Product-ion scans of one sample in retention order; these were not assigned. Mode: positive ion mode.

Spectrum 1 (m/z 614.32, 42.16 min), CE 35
304.11 30
307.50 39
341.05 50
381.07 47
399.29 38
417.17 53
436.52 33
453.42 100
455.79 30
461.81 81
484.67 43
497.51 54
524.07 69
569.30 34
577.99 69
583.74 40
596.07 85
597.31 38

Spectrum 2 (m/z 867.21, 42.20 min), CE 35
289.12 20
408.28 16
408.98 14
409.98 16
411.18 15
425.03 22
427.05 12
428.03 13
452.65 10
576.98 66
577.91 19
579.09 100
580.14 45
589.05 13
698.19 20
715.14 29
716.31 10
852.85 10

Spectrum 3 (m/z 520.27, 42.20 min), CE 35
158.05 6
173.11 66
174.98 45
191.06 82
209.14 23
295.13 6
299.08 5
305.19 25
323.18 24
335.20 14
353.23 33
371.14 21
424.23 4
453.74 5
467.12 18
485.22 100
503.21 23
511.39 7

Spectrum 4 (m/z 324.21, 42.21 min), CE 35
268.16 100

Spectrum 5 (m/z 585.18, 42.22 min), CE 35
291.19 17
333.00 8
423.15 21
435.16 30
453.03 100
472.02 5
531.19 6
546.92 5
549.18 29
566.32 7
567.28 15

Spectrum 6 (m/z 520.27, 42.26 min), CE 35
173.04 75
175.16 42
191.11 100
193.04 12
209.15 40
259.09 8
287.33 7
294.89 16
305.15 9
322.99 15
335.38 19
353.17 30
371.13 31
467.07 15
473.34 6
485.27 98
502.23 14
503.23 48

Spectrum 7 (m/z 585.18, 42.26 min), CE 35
291.06 16
333.05 9
422.53 4
423.15 14
435.10 15
447.16 7
453.03 100
501.37 5
531.22 4
549.22 12
567.04 26

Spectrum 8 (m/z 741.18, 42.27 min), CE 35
289.11 21
313.14 6
341.09 7
409.19 11
433.20 10
451.09 100
453.11 4
571.21 35
589.12 36
601.07 6
723.09 17

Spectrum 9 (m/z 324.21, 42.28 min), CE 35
268.13 100

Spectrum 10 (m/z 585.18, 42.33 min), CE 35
291.13 14
333.02 9
417.04 5
423.05 13
435.09 18
447.23 5
453.13 100
531.18 9
549.14 22
566.48 10
567.23 20

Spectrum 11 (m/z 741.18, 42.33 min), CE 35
289.15 19
341.08 4
409.15 13
433.18 15
451.07 100
453.15 6
571.23 39
589.17 31
722.51 5
723.21 8

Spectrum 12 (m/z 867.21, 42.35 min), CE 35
289.32 23
290.71 38
297.94 29
410.43 42
427.19 30
452.18 24
577.75 67
579.26 56
580.04 100
587.06 20
620.85 33
689.34 20
698.22 42
717.10 25
763.54 32
789.51 27
794.63 19
850.76 28

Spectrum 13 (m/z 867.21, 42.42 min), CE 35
408.25 35
409.10 26
427.13 59
428.10 31
432.95 25
535.22 21
577.47 29
578.64 98
579.26 33
580.14 100
581.05 81
646.69 23
697.32 85
701.19 27
716.41 51
742.41 40
836.74 25
851.21 35

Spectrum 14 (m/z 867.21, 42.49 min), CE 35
260.03 8
307.11 7
409.00 12
427.15 12
428.10 16
453.43 7
470.11 8
535.98 9
578.12 14
579.02 24
580.10 100
698.51 20
699.26 10
716.64 28
739.14 7
741.81 8
834.46 19
851.16 8

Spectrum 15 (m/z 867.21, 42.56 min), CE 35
271.21 12
291.09 18
292.22 9
409.05 32
410.25 9
424.95 9
427.36 25
451.32 18
577.06 23
578.36 21
579.15 100
580.17 55
589.15 14
697.27 20
699.24 9
715.16 66
742.06 13
849.53 10

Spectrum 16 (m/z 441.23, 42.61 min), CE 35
141.09 10
279.30 62
289.24 7
297.21 7
309.02 25
315.38 16
336.04 7
346.78 8
350.82 26
367.86 100
381.22 12
382.20 8
385.92 31
395.08 12
398.28 9
406.01 12
423.18 55
431.74 18

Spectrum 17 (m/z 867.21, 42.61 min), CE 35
377.10 19
409.23 100
410.31 23
424.89 24
427.00 45
428.17 27
434.35 15
495.85 20
535.20 15
536.38 14
578.02 65
579.08 99
580.29 42
588.94 20
700.22 14
715.65 21
828.62 12
856.03 16

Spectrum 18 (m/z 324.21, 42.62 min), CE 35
268.14 100

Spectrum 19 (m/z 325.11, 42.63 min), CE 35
268.15 100
269.15 18
289.00 6

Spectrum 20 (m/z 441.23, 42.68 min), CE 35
146.94 29
197.34 13
213.16 11
259.30 34
279.03 51
283.24 14
308.95 52
314.14 14
347.41 12
357.51 9
358.21 11
367.79 17
368.97 30
376.22 12
385.80 48
410.98 25
423.31 100
424.20 14

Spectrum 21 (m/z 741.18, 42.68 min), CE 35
289.08 18
315.04 6
341.05 5
409.13 11
433.22 14
451.16 100
453.03 4
571.11 33
589.14 30
723.13 11

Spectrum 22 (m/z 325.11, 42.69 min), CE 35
268.14 100
269.23 19
288.85 8

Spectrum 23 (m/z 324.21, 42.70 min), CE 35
268.14 100

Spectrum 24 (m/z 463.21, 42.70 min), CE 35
275.10 12
317.06 4
331.17 100
332.30 7
335.12 36
445.17 5

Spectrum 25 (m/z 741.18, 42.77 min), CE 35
289.13 23
341.16 4
409.12 12
433.05 13
437.18 4
451.15 100
571.19 31
589.16 37
601.17 4
723.16 16

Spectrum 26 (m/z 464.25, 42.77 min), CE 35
156.96 100
166.94 6
175.02 5
222.96 14
230.95 17
237.14 10
249.09 78
267.01 71
275.42 7
331.30 19
332.15 38
333.40 8
336.35 6
419.16 6
421.43 5
429.02 7
432.45 6
447.39 5

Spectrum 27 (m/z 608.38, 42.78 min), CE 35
591.28 100

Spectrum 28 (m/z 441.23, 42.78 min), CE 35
146.74 79
211.17 32
242.28 28
277.12 26
278.98 97
307.42 40
315.12 35
339.34 24
347.34 28
349.11 32
351.04 32
367.83 100
382.98 27
388.11 57
392.73 43
410.96 25
423.35 99
432.52 64

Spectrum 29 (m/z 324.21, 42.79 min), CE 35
268.16 100

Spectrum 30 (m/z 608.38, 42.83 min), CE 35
591.26 100

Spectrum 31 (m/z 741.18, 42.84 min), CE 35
289.07 16
409.27 16
433.23 7
435.39 7
451.15 100
453.09 10
571.08 29
589.03 37
601.12 5
723.04 8

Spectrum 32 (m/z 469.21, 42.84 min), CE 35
307.18 100
451.23 6

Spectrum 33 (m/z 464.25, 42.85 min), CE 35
157.01 100
167.13 5
173.24 4
175.10 4
185.16 5
193.00 7
203.21 6
231.16 21
237.14 4
249.18 77
267.12 72
281.16 6
331.26 25
332.28 36
336.15 5
411.23 5
445.79 6
446.43 4

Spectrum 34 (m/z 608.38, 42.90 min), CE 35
591.30 100

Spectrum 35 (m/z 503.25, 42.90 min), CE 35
191.13 7
209.14 77
309.20 7
340.92 8
365.25 5
371.13 100
413.35 5
465.37 7
485.25 13

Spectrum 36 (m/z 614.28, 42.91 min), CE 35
186.80 11
306.31 13
356.04 13
357.85 23
429.33 24
432.21 43
434.23 21
452.06 100
463.01 13
481.19 17
485.74 36
514.62 12
523.73 11
525.38 40
542.10 15
570.54 37
594.09 24
614.28 46

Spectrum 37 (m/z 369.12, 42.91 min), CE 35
136.93 7
140.97 6
187.01 5
193.08 100
197.00 7
214.99 20
235.04 33
277.09 12
278.96 5
305.09 7
315.18 5
323.03 7
327.19 4
333.13 24
350.50 5
351.14 30

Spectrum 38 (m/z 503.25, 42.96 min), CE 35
150.97 5
191.20 7
209.19 99
309.39 10
323.14 12
341.06 17
364.89 9
371.03 100
485.16 21

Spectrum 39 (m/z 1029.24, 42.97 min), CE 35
443.42 30
541.27 33
569.41 25
570.91 57
578.80 31
589.10 90
601.08 60
631.47 38
679.40 59
733.23 70
739.00 94
858.93 70
909.62 100
924.30 80
956.10 30
991.09 88
997.07 30
1008.19 40

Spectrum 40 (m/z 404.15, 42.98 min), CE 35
193.00 7
211.01 17
369.10 100

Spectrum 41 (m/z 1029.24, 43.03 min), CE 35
409.07 21
427.05 7
451.22 67
453.40 48
568.88 11
571.31 19
587.16 9
611.23 16
685.55 12
697.21 12
725.49 24
739.01 100
741.16 10
858.74 38
866.54 9
876.90 10
974.88 8
985.02 35

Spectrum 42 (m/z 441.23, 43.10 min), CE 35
129.05 10
146.82 54
170.78 7
278.94 17
308.39 26
309.04 100
360.38 7
367.81 25
369.09 4
381.25 4
383.55 5
385.64 8
395.27 16
398.17 5
413.26 9
423.27 46
427.04 5

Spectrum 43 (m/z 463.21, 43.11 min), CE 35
331.20 100
332.27 7

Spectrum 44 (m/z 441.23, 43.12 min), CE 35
129.50 30
146.72 62
147.97 63
240.95 11
260.95 22
279.24 13
280.07 11
285.06 18
308.82 100
309.94 96
313.23 26
367.86 27
368.92 17
375.39 11
379.28 14
385.71 14
424.25 58
426.18 15

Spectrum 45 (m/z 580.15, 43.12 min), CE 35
247.11 22
273.09 8
287.11 10
289.10 15
291.07 40
301.08 26
409.13 100
410.10 24
411.16 14
427.03 95
428.14 18
435.16 28
436.11 9
439.11 15
453.03 75
454.10 14
561.12 47
562.23 17

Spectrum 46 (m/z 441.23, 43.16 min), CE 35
128.98 26
146.77 71
173.21 5
258.81 10
278.86 25
294.91 5
301.16 5
308.21 36
309.06 100
360.65 10
367.62 32
381.26 10
385.97 9
397.69 6
405.54 5
419.34 10
423.29 23

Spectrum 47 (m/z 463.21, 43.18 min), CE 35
331.17 100
332.19 7

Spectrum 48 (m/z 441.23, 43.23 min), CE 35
129.06 13
146.76 66
237.26 7
261.23 12
278.84 19
294.91 14
307.71 7
308.34 21
308.96 100
347.13 9
367.83 19
379.70 15
381.27 8
405.24 10
411.30 10
415.85 7
419.62 13
423.30 23

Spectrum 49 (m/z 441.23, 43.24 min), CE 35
146.90 62
147.88 44
154.03 40
241.93 13
244.07 12
271.19 13
279.43 17
290.08 16
302.03 16
308.79 87
309.73 100
345.30 12
367.78 45
379.44 14
386.70 16
396.23 17
397.91 17
423.90 42

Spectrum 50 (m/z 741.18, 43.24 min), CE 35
289.16 15
341.06 7
409.30 25
411.27 5
433.22 15
435.17 8
451.09 100
453.16 10
571.21 31
589.07 61
601.10 9
723.17 37

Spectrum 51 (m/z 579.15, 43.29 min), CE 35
291.19 34
292.07 27
301.03 19
302.07 21
409.09 44
410.14 100
411.10 67
427.27 41
428.10 65
429.05 44
436.17 36
437.23 20
440.12 19
453.26 23
454.13 78
455.11 37
562.09 38
563.23 49

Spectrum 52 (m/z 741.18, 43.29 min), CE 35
289.14 21
341.09 5
409.11 21
411.24 11
433.14 10
435.05 4
451.15 100
453.03 8
571.23 28
589.13 63
723.24 34

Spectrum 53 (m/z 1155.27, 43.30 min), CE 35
409.24 24
418.97 24
433.26 21
439.18 28
451.14 40
531.26 25
573.48 20
577.09 100
578.06 21
579.18 97
621.29 21
689.21 18
741.06 37
822.52 31
865.50 36
867.09 81
985.25 20
1003.41 43

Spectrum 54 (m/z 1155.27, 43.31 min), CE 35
409.04 24
425.21 11
433.27 14
451.10 12
517.19 8
577.11 100
579.09 86
695.09 12
696.49 7
715.04 16
741.09 8
847.11 8
864.88 27
867.14 58
985.19 28
986.97 13
1002.96 26
1003.77 8

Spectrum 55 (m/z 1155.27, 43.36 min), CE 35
407.09 17
411.24 20
453.06 23
517.80 22
577.26 77
578.81 100
579.58 23
714.71 41
865.12 32
866.79 61
867.42 20
985.37 55
986.05 22
1002.12 29
1003.38 23
1136.67 55
1137.56 32
1138.79 37

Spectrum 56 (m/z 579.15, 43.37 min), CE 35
247.05 18
291.09 34
292.13 34
301.05 19
302.10 19
409.14 44
410.11 100
411.15 52
427.05 33
428.07 94
429.06 39
436.23 42
437.25 21
453.18 23
454.12 70
455.24 31
562.15 59
563.15 39

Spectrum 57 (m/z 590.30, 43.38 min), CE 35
249.06 7
271.58 10
272.38 11
273.08 13
277.47 8
309.05 48
335.15 9
357.00 12
374.62 23
410.77 99
428.19 13
437.15 6
438.25 6
471.05 23
482.08 7
571.37 10
572.47 100
573.24 9

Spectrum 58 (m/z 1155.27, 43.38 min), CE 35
409.26 8
437.24 9
453.05 9
577.04 90
578.98 100
696.98 8
715.20 19
847.26 7
849.64 8
864.89 11
866.27 11
866.89 97
867.73 5
985.10 8
985.81 7
1003.19 26
1089.95 14
1137.01 7

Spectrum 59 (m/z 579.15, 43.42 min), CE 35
291.06 37
292.13 21
293.10 30
302.17 16
303.08 23
409.10 33
410.12 78
411.13 100
427.04 30
428.08 57
429.08 97
435.33 18
436.30 22
437.16 29
453.06 21
454.16 43
455.22 63
563.22 87

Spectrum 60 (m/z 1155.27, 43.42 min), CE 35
407.16 13
409.07 16
425.19 12
535.18 27
577.12 38
579.22 100
681.27 15
712.80 23
715.17 20
846.78 34
865.05 25
865.89 31
866.63 59
867.45 40
985.32 43
1001.96 12
1002.99 28
1009.29 19

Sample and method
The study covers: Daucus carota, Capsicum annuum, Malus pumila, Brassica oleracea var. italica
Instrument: LTQ-FT (Thermo Fisher Scientific)
Sample: tissue: fruit; organism: Malus pumila; isolate: KDRI2022_SE62_KP001
Project: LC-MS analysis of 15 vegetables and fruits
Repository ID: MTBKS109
